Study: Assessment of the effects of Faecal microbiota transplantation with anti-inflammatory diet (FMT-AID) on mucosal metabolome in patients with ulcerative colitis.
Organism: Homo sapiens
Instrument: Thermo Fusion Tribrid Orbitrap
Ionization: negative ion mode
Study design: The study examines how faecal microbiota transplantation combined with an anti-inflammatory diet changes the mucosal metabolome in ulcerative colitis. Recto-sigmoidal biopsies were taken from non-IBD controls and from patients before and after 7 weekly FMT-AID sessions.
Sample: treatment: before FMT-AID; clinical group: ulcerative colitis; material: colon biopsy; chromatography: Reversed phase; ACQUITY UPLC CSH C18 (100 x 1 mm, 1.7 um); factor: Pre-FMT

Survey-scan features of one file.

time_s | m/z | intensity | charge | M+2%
470 | 449.2044 | 5.0e4 | - | -
470 | 322.1145 | 2.9e4 | - | -
470 | 130.0589 | 2.7e4 | - | -
470 | 164.0352 | 2.3e4 | - | -
470 | 508.8766 | 2.0e4 | - | -
470 | 528.7109 | 1.9e4 | 2 | -
470 | 210.0595 | 1.3e4 | - | -
470 | 287.0862 | 1.3e4 | - | -
470 | 89.0256 | 9.7e3 | - | -
470 | 159.9792 | 7.5e3 | - | -
470 | 225.0170 | 7.3e3 | - | -
470 | 162.0196 | 6.2e3 | - | -
470 | 137.0355 | 5.9e3 | - | -
471 | 334.1873 | 3.0e4 | - | -
471 | 182.9886 | 2.2e4 | - | -
471 | 196.0252 | 1.4e4 | - | -
471 | 222.9503 | 1.0e4 | - | -
471 | 320.9534 | 8.0e3 | - | -
471 | 221.0104 | 7.8e3 | - | -
471 | 259.0138 | 6.7e3 | - | -
471 | 202.9610 | 6.6e3 | - | -
471 | 245.1032 | 6.6e3 | - | -
471 | 362.9411 | 6.1e3 | - | -
471 | 199.0013 | 6.0e3 | - | -
471 | 246.0624 | 5.3e3 | - | -
473 | 90.9945 | 3.0e4 | - | -
473 | 241.1083 | 1.5e4 | - | -
473 | 214.0334 | 1.3e4 | - | -
473 | 89.0258 | 1.1e4 | - | -
473 | 582.8811 | 1.0e4 | - | -
473 | 142.9289 | 1.0e4 | - | -
473 | 174.9605 | 8.4e3 | - | -
473 | 116.9308 | 8.4e3 | - | -
473 | 218.9635 | 7.8e3 | - | -
475 | 91.0128 | 4.9e4 | - | -
475 | 443.2878 | 3.2e4 | - | -
475 | 153.0031 | 7.3e3 | - | -
477 | 230.9559 | 4.8e4 | - | -
477 | 275.1039 | 2.6e4 | - | -
477 | 228.9941 | 1.2e4 | - | -
